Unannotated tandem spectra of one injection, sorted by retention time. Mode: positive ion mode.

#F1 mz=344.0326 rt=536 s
183.1843 , 91
185.1581 , 194
211.0950 , 81
213.0234 , 388
229.2004 , 190
230.0927 , 415
243.0472 , 174
281.0717 , 84
299.8908 , 74
301.2548 , 88
302.0608 , 140
302.8531 , 999
308.0149 , 78
314.7437 , 85

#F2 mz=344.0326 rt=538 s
185.1071 , 86
212.0926 , 156
213.1554 , 221
229.1040 , 446
230.1807 , 808
243.0738 , 226
281.2350 , 120
297.0323 , 158
298.0746 , 87
300.0979 , 130
301.8806 , 217
302.8250 , 999
308.9695 , 91
313.9604 , 129

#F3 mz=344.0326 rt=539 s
183.1458 , 143
184.0046 , 111
212.1250 , 222
213.0720 , 191
227.1587 , 102
229.0683 , 362
230.1218 , 963
231.1394 , 169
243.1041 , 186
298.1544 , 112
298.9764 , 122
301.7321 , 159
302.8835 , 999
307.2081 , 122

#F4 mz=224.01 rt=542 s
112.1040 , 324
149.0548 , 52
163.0236 , 56
164.1503 , 27
166.0227 , 24
176.9611 , 100
178.0558 , 64
179.0977 , 29
180.1501 , 44
180.9811 , 76
181.9999 , 156
182.9087 , 999
183.9268 , 50
189.1369 , 38

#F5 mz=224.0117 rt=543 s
112.0615 , 230
112.9070 , 34
145.1230 , 34
162.9918 , 41
164.1162 , 41
165.0909 , 28
177.0510 , 100
178.0180 , 65
181.0980 , 96
182.0035 , 124
182.9355 , 999
187.1019 , 50
193.0795 , 39
194.1371 , 65

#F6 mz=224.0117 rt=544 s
112.0437 , 154
139.1348 , 28
149.0790 , 73
163.9921 , 24
165.2023 , 37
167.1329 , 59
177.0608 , 96
178.0409 , 72
178.8958 , 34
181.0597 , 89
181.9070 , 175
182.9234 , 999
183.8179 , 56
195.1674 , 59

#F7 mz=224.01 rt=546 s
112.1027 , 102
149.0466 , 61
163.1029 , 52
164.1269 , 57
177.1358 , 85
178.0270 , 50
180.0152 , 33
180.9992 , 66
181.9085 , 130
182.9241 , 999
187.1705 , 22
188.2352 , 24
195.1114 , 21

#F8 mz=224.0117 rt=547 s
70.0736 , 22
112.0576 , 88
149.0182 , 52
159.0557 , 24
163.0576 , 47
177.1171 , 77
178.1601 , 51
179.2037 , 50
180.0643 , 44
180.9727 , 112
181.9846 , 180
182.9484 , 999
184.0007 , 28
195.1018 , 27

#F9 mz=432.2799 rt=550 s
133.0717 , 999
177.0977 , 742
221.0424 , 426
239.0914 , 101
265.0641 , 265
267.1513 , 717
283.0354 , 119
309.0175 , 295
327.1241 , 602
353.1274 , 98
371.0807 , 577
384.8751 , 150
390.8843 , 73
396.9790 , 255

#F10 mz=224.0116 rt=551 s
112.0958 , 43
149.0421 , 66
161.1607 , 22
163.1214 , 87
177.0706 , 111
178.2213 , 50
180.0351 , 28
180.9886 , 59
181.9767 , 244
182.9225 , 999
183.8358 , 63
187.1275 , 27
195.0293 , 56
200.7734 , 29

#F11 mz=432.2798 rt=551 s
133.0584 , 790
177.0935 , 602
221.0323 , 374
239.0768 , 115
265.0930 , 264
267.1051 , 999
268.0773 , 106
283.2003 , 84
309.0909 , 278
327.1576 , 490
353.0817 , 59
371.1694 , 436
384.9112 , 104
397.0823 , 193

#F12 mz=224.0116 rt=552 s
149.0709 , 56
163.0558 , 93
164.0610 , 34
165.2109 , 26
177.1238 , 113
178.1807 , 84
179.1756 , 50
180.0628 , 61
181.0324 , 47
182.0401 , 258
182.9659 , 999
183.8033 , 48
187.1456 , 28
195.1179 , 65

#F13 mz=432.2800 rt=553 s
133.0858 , 299
177.1026 , 232
221.0142 , 139
237.1977 , 34
239.1247 , 52
265.0985 , 86
267.1696 , 999
268.1292 , 163
283.0829 , 33
309.1224 , 110
327.1101 , 162
371.1468 , 179
384.9358 , 51
397.0600 , 86

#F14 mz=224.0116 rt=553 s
112.1459 , 38
149.1322 , 103
159.0032 , 26
163.1678 , 128
177.1588 , 135
178.0877 , 117
179.0770 , 37
181.0534 , 71
182.0054 , 227
182.9406 , 999
183.8961 , 66
188.1670 , 33
196.0822 , 26
201.0709 , 28

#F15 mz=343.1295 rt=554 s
211.0354 , 22
213.0345 , 458
214.0349 , 53
222.9941 , 54
241.0472 , 121
267.1274 , 23
269.0031 , 999
270.0427 , 106
295.0706 , 111
296.0518 , 29
300.9007 , 55
301.8797 , 29

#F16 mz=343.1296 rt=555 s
196.0020 , 22
213.0031 , 448
214.0721 , 41
223.0607 , 43
241.0142 , 112
269.0514 , 999
270.0302 , 93
295.0948 , 126
296.0180 , 25
300.9213 , 34
301.9598 , 24

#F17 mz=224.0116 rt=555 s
133.0916 , 21
149.0915 , 65
163.1896 , 75
164.1034 , 58
177.0637 , 88
178.1528 , 91
180.9777 , 111
181.9493 , 132
182.9476 , 999
195.1276 , 26
201.0066 , 28

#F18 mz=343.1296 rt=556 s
195.9985 , 22
213.0705 , 464
213.9966 , 40
223.0208 , 45
241.0217 , 90
268.9908 , 999
270.0403 , 98
295.0800 , 110
297.0486 , 21
300.9726 , 37

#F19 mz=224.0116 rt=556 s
147.0088 , 35
149.0823 , 40
163.0449 , 73
165.1662 , 35
166.1334 , 52
167.0669 , 26
177.1789 , 72
178.1225 , 118
180.9998 , 95
181.9574 , 127
182.9119 , 999
183.8884 , 30
193.9386 , 67
195.0845 , 50

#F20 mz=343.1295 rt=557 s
196.0528 , 21
213.0779 , 487
214.0743 , 29
223.0550 , 49
241.1039 , 118
267.0979 , 20
269.0163 , 999
270.0235 , 95
295.0403 , 123
296.0138 , 31
297.0716 , 35
301.0374 , 42
301.9344 , 34

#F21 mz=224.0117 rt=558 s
149.0527 , 45
163.0839 , 112
164.0885 , 33
165.1558 , 37
177.0756 , 112
178.2135 , 51
179.1162 , 31
180.1133 , 40
181.0166 , 115
181.9851 , 162
182.9116 , 999
183.9317 , 52
193.9412 , 40
195.0428 , 61

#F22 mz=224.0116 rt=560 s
121.0775 , 51
139.1761 , 32
149.1554 , 55
163.1915 , 90
163.9838 , 29
164.9393 , 39
177.0076 , 67
178.1540 , 93
179.0379 , 47
180.1692 , 40
181.0579 , 136
182.0303 , 165
182.9808 , 999
183.9646 , 31

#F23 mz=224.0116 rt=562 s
139.1516 , 24
147.1526 , 27
149.0473 , 47
163.0453 , 78
177.1936 , 67
178.1117 , 43
179.2073 , 25
181.1108 , 104
182.0354 , 172
182.9229 , 999
184.0816 , 41
194.9833 , 24

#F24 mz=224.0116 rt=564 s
112.1310 , 112
120.1386 , 32
139.1392 , 35
149.0747 , 47
163.1400 , 45
164.1105 , 31
177.0800 , 91
178.1417 , 42
179.0346 , 46
180.2084 , 43
181.0943 , 51
182.0138 , 151
182.9728 , 999
183.9874 , 35

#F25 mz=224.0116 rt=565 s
112.0864 , 158
139.0471 , 38
146.1003 , 41
149.0535 , 45
163.0338 , 64
164.0516 , 50
177.0241 , 114
178.2316 , 51
179.2168 , 39
180.2270 , 37
181.0591 , 94
182.0284 , 170
182.9757 , 999
183.9162 , 33

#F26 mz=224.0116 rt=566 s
75.0559 , 32
112.1377 , 120
120.0705 , 61
146.1488 , 47
149.1315 , 52
163.1443 , 104
164.1510 , 53
177.0445 , 60
178.0048 , 56
179.1569 , 69
180.9780 , 58
182.0348 , 174
182.9056 , 999
194.0740 , 55

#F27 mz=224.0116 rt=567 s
70.1033 , 123
112.0757 , 261
120.0877 , 65
146.0628 , 60
148.9731 , 66
163.1630 , 138
164.0663 , 86
177.0768 , 120
177.9252 , 59
179.1447 , 72
179.9958 , 58
181.9024 , 154
182.9234 , 999
195.1276 , 58

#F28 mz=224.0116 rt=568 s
112.0265 , 279
146.1173 , 45
149.0896 , 71
159.2092 , 26
163.1034 , 152
164.1793 , 51
177.1079 , 96
178.0681 , 71
179.0850 , 77
180.0342 , 120
181.0222 , 92
182.0371 , 233
182.9169 , 999
183.9492 , 27

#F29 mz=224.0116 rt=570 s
112.0963 , 175
146.0377 , 41
149.1214 , 52
163.1791 , 90
164.2018 , 32
176.9617 , 65
178.0679 , 62
179.0913 , 31
180.0767 , 198
181.0032 , 59
182.0097 , 159
182.9525 , 999
187.0824 , 52
195.0465 , 59

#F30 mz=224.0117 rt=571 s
112.0337 , 143
135.1604 , 32
146.0242 , 41
149.0620 , 89
163.0720 , 89
164.1392 , 52
177.0963 , 108
178.0690 , 82
180.0895 , 332
181.1673 , 74
182.0622 , 163
182.9638 , 999
183.7827 , 33
194.0144 , 29

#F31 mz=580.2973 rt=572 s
285.9763 , 226
295.1515 , 41
353.1765 , 132
354.0542 , 49
370.9891 , 289
381.0811 , 93
399.0664 , 999
534.2022 , 27
544.1085 , 20

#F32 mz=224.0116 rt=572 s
112.0091 , 43
146.9537 , 26
164.1904 , 53
165.1154 , 33
177.0694 , 65
178.1591 , 53
180.0722 , 224
181.1182 , 90
181.9922 , 113
182.8538 , 999
183.9253 , 51
195.0768 , 31

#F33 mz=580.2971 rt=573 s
286.0359 , 208
295.0610 , 31
353.1340 , 127
354.0578 , 43
371.1016 , 260
381.0117 , 85
399.0342 , 999

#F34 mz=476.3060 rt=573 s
175.0579 , 135
177.0788 , 999
221.0353 , 474
239.0892 , 120
265.1374 , 470
283.0822 , 197
309.0575 , 478
327.2510 , 206
353.0999 , 423
371.1002 , 787
397.1304 , 111
415.1153 , 776
439.1692 , 70
441.0847 , 322

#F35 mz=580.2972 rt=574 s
285.9550 , 236
295.2414 , 34
353.1957 , 117
354.1765 , 52
371.0854 , 264
380.9403 , 63
399.0335 , 999

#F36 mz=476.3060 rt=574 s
175.0405 , 65
177.1086 , 999
221.0235 , 566
223.1848 , 78
239.1261 , 128
265.0497 , 530
283.1803 , 165
309.1457 , 386
327.1435 , 229
353.0348 , 387
371.1334 , 767
397.1273 , 117
415.1724 , 926
441.1100 , 296

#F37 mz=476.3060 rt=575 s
175.0010 , 116
177.0636 , 999
221.0247 , 501
223.1083 , 109
239.0510 , 100
264.9741 , 486
283.0911 , 161
309.0920 , 424
327.0940 , 166
353.1099 , 402
371.1445 , 728
397.1281 , 100
415.1075 , 772
441.0555 , 311

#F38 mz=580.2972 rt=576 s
285.9657 , 238
295.0907 , 23
353.2309 , 136
354.1172 , 29
371.0722 , 288
381.1819 , 66
399.0421 , 999
434.8675 , 26
533.5897 , 44
534.3226 , 22
544.2656 , 26

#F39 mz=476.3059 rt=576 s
175.0449 , 90
177.0638 , 999
221.1016 , 483
239.1073 , 159
265.0030 , 538
283.1493 , 134
309.0503 , 476
327.0691 , 290
353.0056 , 446
371.1462 , 804
397.2021 , 101
415.0992 , 990
429.9153 , 97
440.9719 , 290

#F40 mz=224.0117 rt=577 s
112.1421 , 34
149.1963 , 40
151.1348 , 33
163.1829 , 60
164.1849 , 31
167.1479 , 50
177.0377 , 101
178.1535 , 67
181.0289 , 36
181.9713 , 107
182.9483 , 999
184.0999 , 47
194.1359 , 49
195.0985 , 62

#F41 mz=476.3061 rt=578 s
177.0391 , 999
221.0998 , 576
265.0737 , 518
309.0417 , 367
327.1187 , 193
352.6664 , 191
353.1892 , 240
371.1152 , 790
415.1502 , 815
429.8917 , 228
430.8712 , 278
439.1602 , 163
440.1023 , 158
441.0664 , 696

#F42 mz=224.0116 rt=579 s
112.0386 , 30
149.0917 , 61
163.0863 , 84
165.1411 , 21
177.0214 , 65
179.0743 , 38
180.0626 , 24
180.9589 , 100
182.0254 , 143
182.9355 , 999
188.0963 , 21
194.0994 , 37

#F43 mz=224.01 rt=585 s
149.0864 , 34
163.1196 , 115
164.0696 , 26
165.1048 , 31
167.1124 , 34
177.0135 , 75
178.0648 , 63
180.0617 , 31
181.0394 , 27
181.9518 , 159
182.8674 , 999
184.0376 , 29
195.1157 , 21

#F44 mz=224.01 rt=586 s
149.1213 , 39
163.1557 , 103
164.1483 , 44
167.1527 , 22
177.1730 , 41
178.0888 , 53
179.2160 , 32
181.1029 , 46
182.0252 , 201
182.8962 , 999
183.9733 , 49
187.0101 , 35

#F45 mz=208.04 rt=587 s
127.1471 , 231
133.1035 , 146
143.1282 , 98
149.1367 , 169
151.1903 , 130
156.1685 , 95
161.0560 , 623
162.0588 , 92
164.1386 , 400
164.9978 , 185
165.9400 , 365
166.8596 , 999
171.0724 , 169
174.0648 , 101

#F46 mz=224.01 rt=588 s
149.1721 , 40
159.0551 , 32
161.1412 , 40
163.0568 , 83
177.1045 , 77
178.1509 , 67
180.0385 , 31
181.0480 , 107
182.0178 , 202
182.9279 , 999
184.0499 , 26
187.1700 , 22
195.1505 , 27
200.7814 , 22

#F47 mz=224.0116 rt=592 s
112.0893 , 34
148.9831 , 116
150.0525 , 29
163.1763 , 86
164.0724 , 43
177.0526 , 75
178.1458 , 32
179.1352 , 34
180.1293 , 49
181.2109 , 85
182.0217 , 210
182.9687 , 999
183.8132 , 70
200.8284 , 49

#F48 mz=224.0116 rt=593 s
149.1157 , 92
161.1808 , 29
163.1371 , 137
164.0454 , 28
169.0787 , 20
177.1542 , 84
178.1355 , 27
179.1073 , 31
180.1558 , 24
181.0341 , 59
181.9598 , 153
182.9466 , 999
187.1976 , 32
195.1464 , 42

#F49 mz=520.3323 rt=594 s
175.1021 , 111
177.0869 , 830
221.0368 , 605
265.0111 , 567
283.0622 , 185
308.9995 , 559
327.1439 , 157
353.1593 , 332
371.1034 , 255
397.0639 , 317
415.1277 , 827
441.0297 , 89
459.1558 , 999
485.0844 , 365

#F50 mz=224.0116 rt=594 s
112.0258 , 23
147.0442 , 26
149.0892 , 69
163.1838 , 109
164.1817 , 31
165.1813 , 26
167.0802 , 23
176.9810 , 86
178.0995 , 28
179.1147 , 32
180.9056 , 73
181.9962 , 138
182.8893 , 999
195.1099 , 53

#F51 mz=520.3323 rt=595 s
177.0848 , 999
221.0159 , 645
239.0861 , 128
264.9861 , 603
283.1816 , 242
309.0353 , 590
327.1398 , 183
353.1454 , 423
371.0849 , 264
397.0060 , 370
415.1572 , 797
441.0805 , 121
459.1515 , 909
484.9918 , 340

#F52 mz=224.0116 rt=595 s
112.0497 , 23
113.1136 , 25
149.1037 , 48
159.1483 , 22
163.1439 , 70
177.0607 , 118
178.0958 , 62
181.9953 , 165
182.9480 , 999
183.9758 , 28
187.0802 , 35
194.9239 , 62

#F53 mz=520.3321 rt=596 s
175.0059 , 161
177.0725 , 999
221.1440 , 624
265.0382 , 633
283.1071 , 187
309.0589 , 611
327.1320 , 166
353.0548 , 423
371.2702 , 223
397.0330 , 497
415.2004 , 864
459.1841 , 768
474.9883 , 106
485.0531 , 376

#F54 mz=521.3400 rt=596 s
177.1336 , 999
221.0347 , 599
265.1187 , 469
283.1455 , 155
309.0439 , 687
327.2558 , 268
353.0219 , 392
371.1202 , 191
397.0359 , 379
415.1155 , 861
416.1912 , 174
459.1345 , 778
460.1509 , 148
485.1090 , 368

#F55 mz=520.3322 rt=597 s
177.1189 , 894
221.0312 , 639
265.0873 , 499
283.0883 , 305
309.0386 , 528
353.0481 , 584
371.1980 , 249
397.0436 , 375
415.1446 , 999
441.1971 , 188
459.1167 , 951
472.8493 , 186
474.8781 , 248
484.9603 , 369

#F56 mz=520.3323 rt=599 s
177.0944 , 741
221.2120 , 316
265.0184 , 479
309.0229 , 467
353.0455 , 198
371.2618 , 188
414.7669 , 161
415.2682 , 404
457.1057 , 193
459.1856 , 999
472.7925 , 195
474.3842 , 184
474.9311 , 448
478.9565 , 180

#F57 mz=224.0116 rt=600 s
148.9597 , 55
163.1876 , 86
164.2030 , 36
177.0181 , 122
177.9948 , 39
180.0935 , 43
181.0044 , 53
181.9366 , 127
182.9488 , 999
183.8579 , 51
187.0844 , 59
193.9657 , 42
194.7955 , 44
200.8468 , 25

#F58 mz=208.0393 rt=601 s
119.1359 , 96
133.1567 , 133
147.1942 , 212
148.9653 , 88
151.0596 , 196
161.0351 , 952
162.0137 , 137
163.0053 , 130
164.0482 , 220
165.2007 , 194
166.0597 , 289
166.8299 , 999
178.8840 , 160
181.1210 , 90

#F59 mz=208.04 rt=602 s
127.1019 , 216
145.1707 , 159
147.1303 , 266
151.0454 , 132
161.0525 , 599
162.0041 , 86
163.1226 , 103
164.0735 , 116
165.1639 , 144
166.0085 , 341
166.9368 , 999
170.9810 , 90
173.0677 , 66
178.9095 , 140

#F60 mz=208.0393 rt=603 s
131.0538 , 46
133.1091 , 78
144.9741 , 42
147.1141 , 93
151.0836 , 170
160.9919 , 633
161.9879 , 89
163.1365 , 89
165.1263 , 74
166.0286 , 256
166.9016 , 999
171.2200 , 62
179.1193 , 125
179.8776 , 98

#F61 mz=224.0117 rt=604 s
112.0283 , 34
149.1013 , 51
164.0339 , 53
177.0374 , 104
178.1196 , 36
179.1197 , 23
181.0947 , 42
181.9372 , 164
182.9253 , 999
183.9637 , 54
187.0311 , 98
192.0069 , 27
200.9155 , 23

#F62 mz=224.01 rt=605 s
149.0733 , 43
150.9643 , 29
163.1605 , 44
164.0240 , 22
167.1344 , 22
177.0665 , 117
177.9605 , 75
178.9674 , 40
180.9991 , 45
181.9719 , 141
182.8750 , 999
183.9529 , 62
187.0925 , 44
195.1671 , 24

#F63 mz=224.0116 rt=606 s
112.0785 , 27
134.0446 , 23
149.1492 , 33
164.1398 , 75
165.0898 , 21
177.0076 , 84
178.0842 , 49
181.0357 , 44
181.9870 , 171
182.8786 , 999
184.1315 , 30
187.0819 , 137
188.1941 , 39
200.9268 , 29

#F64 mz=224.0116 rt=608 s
112.1081 , 31
134.1508 , 62
148.9438 , 39
163.2034 , 114
164.0319 , 38
177.1297 , 101
178.0445 , 60
182.0379 , 132
182.9255 , 999
183.9947 , 27
187.0719 , 117
194.0459 , 25
195.0765 , 33
200.1338 , 33

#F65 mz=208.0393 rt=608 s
133.1677 , 193
147.1846 , 132
148.1539 , 94
149.1014 , 96
151.0341 , 260
157.0731 , 153
160.9549 , 871
162.0922 , 200
163.1273 , 213
164.1391 , 178
165.0572 , 197
166.0939 , 700
166.9241 , 999
171.1390 , 102

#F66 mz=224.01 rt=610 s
112.0383 , 60
159.1636 , 31
163.1803 , 128
164.0919 , 34
177.0994 , 102
179.0501 , 81
180.9761 , 47
181.9504 , 164
182.9232 , 999
183.9641 , 40
187.1019 , 86
188.0751 , 32
188.9890 , 36
195.2352 , 33

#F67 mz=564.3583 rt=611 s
177.1158 , 763
221.0466 , 634
264.9821 , 643
309.0810 , 708
327.1223 , 349
352.9004 , 579
371.1569 , 326
397.1313 , 430
415.1637 , 326
441.0400 , 359
459.1897 , 715
485.0751 , 269
503.1124 , 999
529.0517 , 305

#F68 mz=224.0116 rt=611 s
95.1047 , 23
112.1381 , 38
149.0112 , 88
159.0733 , 55
163.0767 , 171
177.1163 , 131
178.1077 , 45
179.1340 , 46
181.0889 , 59
181.9734 , 200
182.9542 , 999
183.9492 , 39
187.1005 , 114
200.9137 , 28

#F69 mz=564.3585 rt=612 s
177.0425 , 739
221.0704 , 642
264.9801 , 600
283.1219 , 187
309.1112 , 489
327.0726 , 252
353.0663 , 442
371.2438 , 155
397.0168 , 503
415.2150 , 294
441.0158 , 318
459.1780 , 959
503.1266 , 999
529.0973 , 307

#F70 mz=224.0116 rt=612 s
112.0558 , 53
149.1346 , 66
163.0761 , 127
164.1429 , 65
176.9532 , 101
178.1408 , 45
179.0137 , 63
181.0237 , 38
181.9428 , 156
182.9254 , 999
183.8260 , 35
187.0494 , 103
195.1862 , 31
200.9861 , 37

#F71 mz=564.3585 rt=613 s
177.0852 , 779
221.0735 , 770
265.0621 , 716
283.0934 , 185
309.0638 , 694
327.2390 , 195
353.0449 , 663
371.1191 , 289
397.1277 , 314
415.1458 , 280
441.0184 , 400
459.0919 , 841
503.1399 , 999
529.0117 , 352

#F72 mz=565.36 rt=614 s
177.0426 , 769
221.0699 , 593
264.9834 , 880
309.0434 , 806
327.1262 , 281
353.0126 , 742
371.2178 , 240
397.1256 , 354
415.0718 , 212
441.0736 , 329
459.2048 , 958
503.2103 , 999
504.1710 , 247
529.0769 , 281

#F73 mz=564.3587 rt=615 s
177.0814 , 748
221.0382 , 481
265.0522 , 492
267.0175 , 168
308.9651 , 606
327.0876 , 142
353.0288 , 432
371.1786 , 209
397.0470 , 284
415.0688 , 270
441.0470 , 365
459.1823 , 999
503.1843 , 909
529.1549 , 280

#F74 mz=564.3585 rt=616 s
177.2010 , 782
221.0953 , 808
265.0361 , 730
308.9651 , 755
353.1659 , 709
371.0495 , 269
397.1294 , 309
415.1570 , 413
441.1979 , 563
459.1798 , 921
503.2760 , 999
517.9357 , 236
518.8603 , 340
529.2051 , 341

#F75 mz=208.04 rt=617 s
119.1044 , 158
133.0926 , 213
147.1669 , 544
148.1743 , 166
151.1805 , 437
161.1408 , 876
161.9679 , 163
163.2072 , 441
164.1288 , 274
165.0860 , 268
165.9778 , 443
166.9186 , 999
171.1443 , 285
179.0354 , 149

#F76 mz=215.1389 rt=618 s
109.1311 , 28
111.0834 , 22
136.0932 , 107
137.1654 , 21
151.1622 , 27
154.1376 , 60
172.9311 , 34
179.1254 , 999
197.1131 , 160

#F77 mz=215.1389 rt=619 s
109.0389 , 24
111.1230 , 21
136.1128 , 106
137.0928 , 22
151.1228 , 24
154.1348 , 59
172.9463 , 41
179.0817 , 999
197.0868 , 135

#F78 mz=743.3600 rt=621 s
286.0161 , 53
336.0709 , 108
353.2361 , 38
371.0559 , 74
380.9888 , 34
399.0005 , 194
404.1388 , 48
421.1072 , 72
449.0752 , 140
516.1660 , 64
517.1609 , 87
534.1990 , 279
544.1247 , 114
562.1882 , 999

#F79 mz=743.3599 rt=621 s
286.0887 , 46
336.1262 , 91
353.1644 , 38
371.1575 , 54
381.1058 , 32
399.0126 , 202
404.1411 , 39
421.0629 , 55
449.0484 , 118
516.1708 , 74
517.1338 , 98
534.1703 , 304
544.1352 , 123
562.1786 , 999

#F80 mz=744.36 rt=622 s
286.0126 , 57
336.0773 , 75
353.2471 , 49
371.1061 , 78
399.1331 , 217
421.1362 , 53
449.0266 , 108
516.2849 , 68
517.1705 , 98
534.1915 , 276
535.2389 , 65
544.2266 , 105
562.2005 , 999
563.1454 , 242

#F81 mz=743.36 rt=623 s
285.9817 , 54
336.0459 , 91
353.2356 , 29
371.0524 , 63
399.0710 , 179
404.0950 , 37
421.0959 , 51
430.9427 , 30
449.0741 , 124
516.0605 , 72
517.0705 , 114
534.1974 , 276
544.1339 , 110
562.1299 , 999

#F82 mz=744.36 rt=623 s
286.0306 , 50
336.0643 , 88
353.1729 , 44
371.1412 , 62
399.1022 , 203
421.1423 , 49
449.0309 , 124
516.2369 , 63
517.1386 , 106
534.1570 , 250
535.1620 , 71
544.1079 , 109
562.1454 , 999
563.1620 , 240

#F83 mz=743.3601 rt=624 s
285.9898 , 59
336.0948 , 100
345.1192 , 31
353.1957 , 40
371.1136 , 59
399.0181 , 240
404.1459 , 43
421.0970 , 59
449.0654 , 139
516.1664 , 73
517.0930 , 116
534.1938 , 350
544.1268 , 133
562.1684 , 999

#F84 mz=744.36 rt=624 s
286.0065 , 54
336.0816 , 84
353.1832 , 43
371.0962 , 59
399.0371 , 209
421.1229 , 50
449.0329 , 109
516.2712 , 56
517.1317 , 115
534.1684 , 299
535.2433 , 70
544.1304 , 104
562.1901 , 999
563.1368 , 230

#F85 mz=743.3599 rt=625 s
285.9980 , 53
336.0530 , 108
353.0588 , 42
371.0746 , 52
399.0663 , 183
404.1229 , 38
421.0237 , 51
449.0729 , 110
489.2781 , 28
516.1237 , 79
517.1019 , 105
534.1494 , 323
544.0696 , 112
562.1206 , 999

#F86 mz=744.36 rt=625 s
286.0013 , 52
336.1366 , 86
371.2332 , 49
398.9565 , 206
400.0382 , 39
421.0530 , 57
449.0767 , 91
516.1662 , 61
517.0732 , 97
534.2144 , 257
535.1446 , 66
544.0182 , 98
562.1727 , 999
563.1642 , 244

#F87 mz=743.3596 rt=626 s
286.0274 , 46
335.9874 , 66
345.1533 , 33
371.2489 , 53
398.9869 , 178
404.0310 , 34
420.9976 , 79
449.0997 , 120
516.1824 , 53
517.1755 , 70
534.2325 , 258
543.9317 , 95
562.1642 , 999
696.8371 , 42

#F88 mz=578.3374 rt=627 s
221.1413 , 242
235.0405 , 553
265.1461 , 270
279.0663 , 529
309.1284 , 536
323.1263 , 454
367.1620 , 397
454.9088 , 238
473.2744 , 263
481.1369 , 243
514.9796 , 420
533.9444 , 348
542.5865 , 317
543.2155 , 999

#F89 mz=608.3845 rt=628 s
177.0336 , 442
221.0047 , 477
265.1129 , 712
309.1779 , 812
353.0735 , 628
371.1725 , 218
397.0849 , 570
415.2049 , 224
440.9534 , 244
459.2693 , 311
485.1566 , 366
503.1302 , 974
547.1346 , 999
573.1644 , 438

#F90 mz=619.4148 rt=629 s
332.2696 , 106
375.1992 , 98
376.2372 , 217
419.2568 , 126
433.2422 , 150
474.3507 , 144
475.2848 , 507
476.4548 , 102
492.2907 , 999
493.3105 , 324
518.3421 , 377
558.3755 , 326
559.4446 , 169
572.8157 , 208

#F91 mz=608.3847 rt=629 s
177.0858 , 386
221.0693 , 478
265.1295 , 585
309.0648 , 729
327.2374 , 194
353.0042 , 572
371.1544 , 213
397.1168 , 541
441.0678 , 170
459.1162 , 298
485.0892 , 324
503.2280 , 685
547.1967 , 999
572.9152 , 313

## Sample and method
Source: Thalassiosira pseudonana
Acquired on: Thermo Scientific LTQ FT Ultra
Run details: extract: 90:10 water:acetonitrile; method: reverse phase LC, LTQ FT Ultra, ESI positive
Data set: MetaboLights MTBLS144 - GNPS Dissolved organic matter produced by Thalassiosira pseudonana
